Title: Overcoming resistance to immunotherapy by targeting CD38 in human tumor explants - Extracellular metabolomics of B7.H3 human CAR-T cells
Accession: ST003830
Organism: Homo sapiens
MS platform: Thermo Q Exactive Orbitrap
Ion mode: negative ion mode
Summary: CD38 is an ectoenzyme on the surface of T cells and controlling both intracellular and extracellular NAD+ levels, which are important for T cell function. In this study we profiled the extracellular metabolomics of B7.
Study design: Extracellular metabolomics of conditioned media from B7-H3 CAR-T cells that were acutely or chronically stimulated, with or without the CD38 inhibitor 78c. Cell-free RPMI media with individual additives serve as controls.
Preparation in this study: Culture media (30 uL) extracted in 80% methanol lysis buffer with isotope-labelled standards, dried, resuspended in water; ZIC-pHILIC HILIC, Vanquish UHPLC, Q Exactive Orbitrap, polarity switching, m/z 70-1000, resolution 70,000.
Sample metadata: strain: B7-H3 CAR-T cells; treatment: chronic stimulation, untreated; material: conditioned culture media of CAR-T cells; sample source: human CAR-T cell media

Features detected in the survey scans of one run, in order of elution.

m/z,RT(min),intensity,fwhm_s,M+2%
137.072,9.37,3.7e5,19,-
144.030,9.37,3.4e5,15,-
164.035,9.37,3.1e5,15,-
191.082,9.37,3.0e5,11,-
209.093,9.37,2.9e5,17,-
266.087,9.39,3.1e6,13,-
142.998,9.39,3.0e6,11,-
91.040,9.39,1.4e6,91,-
98.025,9.39,9.0e5,100,-
130.998,9.39,6.7e5,18,-
371.083,9.39,6.2e5,16,-
315.071,9.39,4.0e5,6,-
174.013,9.39,3.5e5,17,-
467.148,9.39,3.2e5,6,-
96.009,9.39,3.1e5,46,-
149.072,9.39,3.0e5,8,-
299.097,9.41,2.7e6,7,-
319.047,9.41,1.3e6,11,-
329.032,9.41,4.5e5,9,-
374.053,9.41,4.5e5,11,-
450.105,9.41,4.4e5,6,-
341.072,9.41,3.7e5,15,-
271.003,9.41,3.6e5,7,-
345.026,9.41,3.3e5,13,-
130.087,9.43,3.2e6,56,-
228.993,9.43,1.2e6,18,-
135.045,9.43,1.2e6,137,-
348.062,9.43,1.1e6,10,-
343.076,9.43,1.1e6,7,-
300.039,9.43,1.1e6,10,-
208.985,9.43,9.2e5,9,-
335.042,9.43,8.8e5,13,-
189.004,9.43,6.6e5,13,-
357.027,9.43,6.1e5,9,-
305.062,9.43,5.8e5,8,-
311.109,9.43,5.8e5,11,-
365.036,9.43,5.6e5,11,-
165.067,9.43,4.3e5,39,-
323.073,9.43,4.2e5,8,-
278.042,9.43,3.6e5,7,-
210.983,9.43,3.3e5,9,-
344.043,9.43,3.3e5,10,-
442.120,9.43,3.0e5,9,-
146.082,9.43,2.9e5,13,-
153.028,9.45,2.9e6,10,-
374.041,9.45,2.3e6,10,-
124.040,9.45,1.9e6,123,-
285.081,9.45,1.6e6,9,-
175.014,9.45,1.4e6,8,-
95.025,9.45,1.4e6,10,-
132.043,9.45,9.2e5,8,-
253.002,9.45,8.2e5,17,-
111.020,9.45,7.7e5,8,-
356.975,9.45,7.5e5,21,-
174.962,9.45,6.7e5,13,-
200.024,9.45,5.5e5,9,-
175.039,9.45,4.1e5,13,-
234.991,9.45,3.7e5,15,-
391.032,9.45,3.0e5,11,-
255.113,9.45,2.8e5,10,-
347.042,9.47,3.3e6,9,-
316.035,9.47,2.4e6,11,-
339.057,9.47,2.2e6,14,-
452.095,9.47,1.2e6,14,-
346.046,9.47,8.2e5,10,-
437.020,9.47,7.1e5,9,-
322.021,9.47,6.8e5,8,-
222.043,9.47,5.5e5,13,-
372.031,9.47,4.5e5,10,-
163.113,9.47,4.1e5,88,-
333.027,9.47,4.0e5,16,-
171.026,9.47,3.9e5,13,-
345.063,9.47,3.6e5,9,-
201.021,9.49,1.8e6,10,-
373.039,9.49,1.7e6,9,-
329.060,9.49,1.3e6,10,-
278.051,9.49,3.9e5,9,-
391.051,9.49,3.8e5,9,-
429.048,9.49,3.2e5,10,-
369.056,9.49,3.1e5,23,-
377.053,9.49,3.0e5,11,-
321.013,9.49,2.9e5,6,-
355.052,9.49,2.9e5,26,-
393.048,9.49,2.8e5,10,-
309.080,9.51,1.0e6,26,-
323.028,9.51,5.3e5,15,-
157.050,9.51,5.0e5,9,-
189.077,9.51,2.9e5,11,-
146.045,9.52,2.7e6,5,-
175.035,9.52,1.1e6,15,-
278.002,9.52,1.1e6,14,-
123.056,9.52,1.0e6,34,-
116.007,9.52,6.6e5,15,-
197.006,9.52,5.1e5,13,-
577.901,9.52,4.6e5,15,-
283.264,9.52,4.0e5,33,-
337.077,9.54,7.6e5,10,-
453.099,9.54,3.4e5,13,-
307.030,9.54,3.2e5,21,-
211.001,9.54,2.9e5,15,-
340.125,9.56,4.1e5,6,-
345.937,9.56,3.7e5,5,-
325.041,9.56,3.3e5,15,-
309.046,9.58,8.6e5,20,-
108.045,9.58,8.1e5,31,-
349.041,9.58,5.6e5,16,-
432.924,9.58,3.3e5,20,-
201.099,9.60,4.6e5,12,-
577.233,9.60,4.4e5,18,-
432.673,9.60,2.9e5,16,-
337.041,9.62,9.4e5,32,-
866.357,9.62,7.4e5,10,-
385.062,9.62,6.0e5,10,-
327.047,9.64,5.7e5,12,-
243.062,9.66,6.3e5,15,-
383.047,9.66,6.0e5,26,-
238.035,9.66,3.0e5,9,-
265.082,9.68,1.8e6,13,-
324.093,9.68,1.2e6,12,-
166.054,9.68,8.6e5,99,-
194.045,9.68,7.6e5,13,-
258.920,9.68,3.6e5,63,-
209.030,9.70,9.2e5,17,-
193.035,9.70,7.9e5,16,-
127.999,9.70,4.8e5,20,-
210.040,9.70,3.6e5,9,-
208.934,9.70,3.2e5,8,-
323.062,9.72,2.7e6,22,6
133.014,9.72,2.4e6,36,-
251.040,9.72,9.7e5,23,-
231.059,9.72,9.2e5,7,-
108.045,9.72,7.2e5,41,-
284.098,9.72,7.2e5,8,-
236.988,9.72,5.5e5,14,-
291.072,9.72,4.8e5,13,-
159.041,9.72,4.1e5,23,-
144.015,9.72,4.0e5,10,-
332.976,9.72,3.7e5,10,-
275.088,9.72,3.4e5,22,-
144.028,9.72,3.0e5,10,-
229.035,9.72,3.0e5,38,-
208.009,9.72,2.9e5,10,-
219.051,9.74,2.8e6,12,-
203.019,9.74,1.5e6,13,-
171.030,9.74,1.3e6,10,-
201.040,9.74,1.2e6,16,-
257.033,9.74,1.1e6,10,-
141.019,9.74,8.6e5,38,-
153.019,9.74,8.4e5,15,-
175.061,9.74,8.4e5,8,-
261.061,9.74,8.3e5,26,-
343.031,9.74,7.7e5,21,-
217.063,9.74,7.6e5,6,-
77.028,9.74,6.7e5,12,-
200.056,9.74,4.8e5,17,-
285.986,9.74,4.7e5,9,-
278.051,9.74,4.0e5,7,-
255.062,9.74,3.9e5,20,-
288.053,9.74,3.9e5,7,-
289.067,9.74,3.7e5,22,-
295.093,9.74,3.6e5,10,-
183.030,9.74,3.3e5,15,-
369.046,9.74,2.9e5,32,-
246.042,9.75,1.8e6,9,-
305.051,9.75,1.7e6,22,-
365.053,9.75,1.4e6,15,-
382.100,9.75,9.3e5,10,-
427.036,9.75,5.2e5,13,-
245.046,9.75,4.8e5,9,-
349.077,9.75,4.4e5,20,-
204.051,9.75,4.4e5,10,-
248.041,9.75,3.7e5,10,-
234.062,9.75,3.5e5,10,-
185.009,9.75,3.1e5,22,-
213.017,9.75,3.0e5,14,-
273.070,9.77,6.6e5,7,-
314.965,9.77,5.2e5,15,-
364.057,9.77,3.5e5,15,-
214.048,9.79,2.8e6,12,-
160.025,9.79,2.5e6,37,-
372.971,9.79,1.6e6,29,-
108.042,9.79,1.4e6,12,-
146.038,9.79,1.0e6,13,-
321.046,9.79,1.0e6,18,-
351.104,9.79,1.0e6,15,-
276.053,9.79,9.9e5,8,-
304.048,9.79,8.9e5,9,-
198.954,9.79,7.0e5,69,-
344.976,9.79,4.5e5,14,-
248.049,9.79,3.3e5,15,-
233.030,9.79,2.8e5,21,-
319.078,9.81,1.2e6,15,-
391.088,9.81,9.7e5,20,-
215.019,9.81,8.7e5,17,-
377.072,9.81,5.5e5,21,-
205.035,9.81,5.2e5,15,-
292.067,9.81,5.0e5,21,-
320.062,9.81,4.7e5,20,-
371.974,9.81,4.6e5,29,-
144.006,9.81,4.6e5,51,-
231.014,9.81,4.4e5,14,-
240.062,9.81,4.1e5,8,-
266.998,9.81,3.7e5,12,-
338.073,9.81,3.6e5,10,-
278.033,9.81,3.6e5,13,-
351.074,9.81,3.6e5,10,-
167.046,9.81,3.2e5,24,-
139.003,9.81,3.0e5,17,-
407.083,9.81,2.9e5,20,-
220.028,9.81,2.8e5,13,-
409.099,9.83,1.2e6,21,-
333.046,9.83,5.9e5,17,-
228.051,9.83,5.0e5,13,-
249.061,9.83,4.6e5,15,-
151.056,9.83,4.4e5,9,-
152.002,9.83,4.1e5,8,-
262.057,9.83,3.6e5,15,-
146.057,9.83,3.4e5,11,-
410.093,9.85,9.2e5,14,-
184.001,9.85,7.0e5,10,-
331.055,9.85,6.2e5,9,-
232.082,9.85,4.6e5,8,-
276.072,9.85,4.5e5,13,-
152.035,9.85,4.2e5,31,-
353.036,9.85,3.8e5,13,-
405.067,9.85,3.7e5,20,-
290.051,9.87,1.6e6,11,-
315.068,9.87,1.2e6,10,-
107.066,9.87,6.5e5,9,-
229.083,9.87,4.8e5,15,-
250.019,9.87,4.7e5,10,-
244.059,9.87,4.5e5,13,-
172.061,9.87,4.2e5,11,-
327.997,9.87,2.8e5,9,-
211.072,9.87,2.8e5,11,-
337.063,9.89,1.6e6,11,-
147.043,9.89,1.4e6,10,-
134.049,9.89,8.8e5,9,-
488.162,9.89,5.9e5,11,-
337.050,9.89,4.5e5,11,-
198.041,9.89,3.6e5,15,-
321.094,9.89,3.4e5,10,-
146.050,9.91,1.9e6,11,-
186.026,9.91,8.2e5,11,-
246.061,9.91,7.8e5,25,-
182.058,9.91,7.0e5,13,-
407.178,9.91,6.7e5,10,-
218.067,9.91,5.4e5,14,-
146.092,9.91,5.1e5,7,-
187.025,9.91,4.8e5,24,-
343.124,9.91,4.3e5,9,-
202.072,9.91,3.8e5,11,-
209.990,9.91,3.5e5,7,-
245.077,9.91,2.9e5,15,-
216.051,9.93,2.7e6,10,-
297.022,9.93,2.6e6,10,9
186.040,9.93,2.4e6,9,-
275.040,9.93,1.5e6,32,-
162.041,9.93,7.2e5,38,-
103.999,9.93,4.5e5,75,-
320.011,9.93,4.2e5,14,-
117.036,9.93,4.1e5,11,-
271.057,9.93,3.4e5,13,-
138.019,9.93,3.2e5,53,-
397.988,9.93,3.1e5,10,-
274.056,9.95,4.2e5,28,-
244.046,9.95,3.5e5,18,-
301.065,9.97,1.9e6,7,-
189.040,9.97,6.6e5,14,-
300.049,9.97,4.4e5,12,-
132.023,9.97,3.6e5,12,-
257.125,9.97,3.3e5,13,-
265.056,9.98,6.1e5,26,-
323.047,9.98,3.4e5,6,-
132.041,10.00,7.5e5,9,-
270.988,10.00,6.8e5,13,-
254.030,10.00,4.7e5,20,-
182.009,10.00,3.1e5,10,-
433.079,10.02,4.0e5,20,-
236.004,10.02,3.1e5,7,-
130.087,10.04,2.3e6,61,-
114.019,10.04,2.3e6,12,-
175.047,10.04,1.7e6,10,-
160.061,10.04,1.6e6,13,-
201.051,10.04,6.7e5,10,-
172.010,10.04,6.2e5,10,-
133.027,10.04,5.1e5,12,-
276.036,10.04,4.6e5,9,-
292.060,10.04,4.2e5,7,-
169.986,10.04,3.9e5,10,-
243.062,10.04,3.8e5,12,-
309.031,10.04,3.8e5,8,-
335.062,10.04,3.7e5,17,-
442.069,10.04,3.4e5,6,-
89.035,10.04,3.4e5,7,-
330.066,10.04,3.1e5,8,-
346.039,10.04,3.0e5,9,-
308.085,10.04,2.8e5,6,-
154.012,10.06,3.2e6,10,-
232.046,10.06,4.2e5,30,-
303.023,10.06,4.2e5,6,-
193.061,10.06,3.5e5,14,-
377.053,10.06,3.3e5,25,-
278.051,10.06,3.0e5,10,-
117.036,10.06,3.0e5,5,-
214.035,10.06,3.0e5,13,-
188.056,10.08,7.4e5,10,-
132.041,10.08,7.4e5,7,-
224.023,10.08,5.6e5,10,-
171.006,10.12,2.3e6,10,-
319.076,10.12,2.0e6,10,-
363.073,10.12,1.5e6,20,-
212.020,10.12,7.2e5,13,-
102.019,10.12,4.6e5,32,-
336.074,10.12,4.6e5,10,-
306.063,10.12,4.2e5,12,-
164.047,10.12,3.1e5,13,-
229.011,10.14,7.9e5,10,-
271.104,10.14,4.5e5,14,-
259.057,10.14,4.4e5,12,-
251.052,10.14,3.7e5,13,-
394.067,10.14,3.0e5,15,-
333.074,10.14,3.0e5,13,-
336.110,10.16,2.0e6,10,-
395.064,10.16,1.0e6,17,-
199.024,10.16,4.9e5,35,-
381.030,10.16,4.2e5,21,-
335.090,10.16,3.7e5,12,-
345.011,10.16,3.4e5,16,-
461.074,10.16,3.2e5,37,-
291.035,10.16,3.1e5,41,-
117.036,10.16,2.8e5,8,-
291.083,10.18,4.6e5,22,-
172.958,10.20,2.7e6,67,-
232.924,10.20,6.1e5,25,-
164.049,10.20,4.6e5,15,-
248.077,10.20,4.1e5,10,-
285.095,10.20,3.6e5,12,-
173.957,10.20,3.1e5,31,-
122.025,10.22,2.5e6,12,-
308.098,10.22,1.2e6,10,-
256.046,10.22,1.0e6,14,-
100.985,10.22,8.5e5,77,-
338.021,10.22,4.6e5,10,-
190.053,10.22,4.4e5,17,-
279.083,10.22,4.3e5,10,-
204.036,10.22,3.4e5,16,-
166.998,10.22,2.8e5,12,-
322.044,10.23,2.0e6,15,-
346.007,10.23,1.3e6,18,-
112.040,10.23,1.1e6,30,-
133.014,10.23,8.8e5,9,-
302.051,10.23,3.7e5,41,-
364.985,10.23,3.7e5,17,-
264.072,10.23,3.0e5,37,-
506.172,10.23,2.9e5,16,-
289.020,10.23,2.8e5,14,-
268.030,10.25,2.5e6,17,-
351.102,10.25,2.1e6,13,-
99.009,10.25,2.0e6,7,-
267.033,10.25,6.1e5,18,-
329.120,10.25,5.4e5,13,-
243.014,10.25,5.1e5,13,-
157.014,10.25,4.4e5,24,-
190.018,10.25,3.8e5,15,-
320.079,10.25,2.9e5,22,-
227.019,10.25,2.9e5,13,-
111.008,10.27,2.6e6,7,-
186.038,10.27,2.3e6,15,-
580.258,10.27,6.5e5,70,-
193.035,10.27,5.1e5,10,-
253.032,10.29,1.5e6,10,-
442.962,10.29,3.3e5,16,-
240.051,10.29,3.0e5,44,-
301.067,10.31,6.0e5,14,-
109.029,10.31,4.5e5,16,-
341.109,10.31,4.0e5,25,-
226.035,10.31,3.9e5,12,-
368.062,10.31,2.8e5,14,-
73.029,10.33,2.3e6,28,-
208.028,10.33,1.3e6,17,-
337.041,10.33,1.1e6,20,-
378.065,10.33,4.7e5,12,-
76.970,10.35,1.9e6,83,-
382.080,10.35,1.4e6,13,-
219.051,10.35,1.2e6,12,-
196.025,10.35,6.7e5,12,-
339.057,10.35,5.9e5,14,-
316.065,10.35,4.3e5,12,-
274.002,10.35,4.0e5,15,-
381.084,10.35,3.3e5,17,-
355.052,10.37,3.5e5,22,-
396.076,10.37,2.8e5,9,-
130.022,10.39,1.8e6,8,-
218.030,10.39,1.4e6,35,-
390.981,10.39,1.4e6,28,-
296.038,10.39,1.4e6,17,-
154.947,10.39,8.1e5,68,-
347.042,10.39,7.6e5,10,-
127.999,10.39,7.6e5,43,-
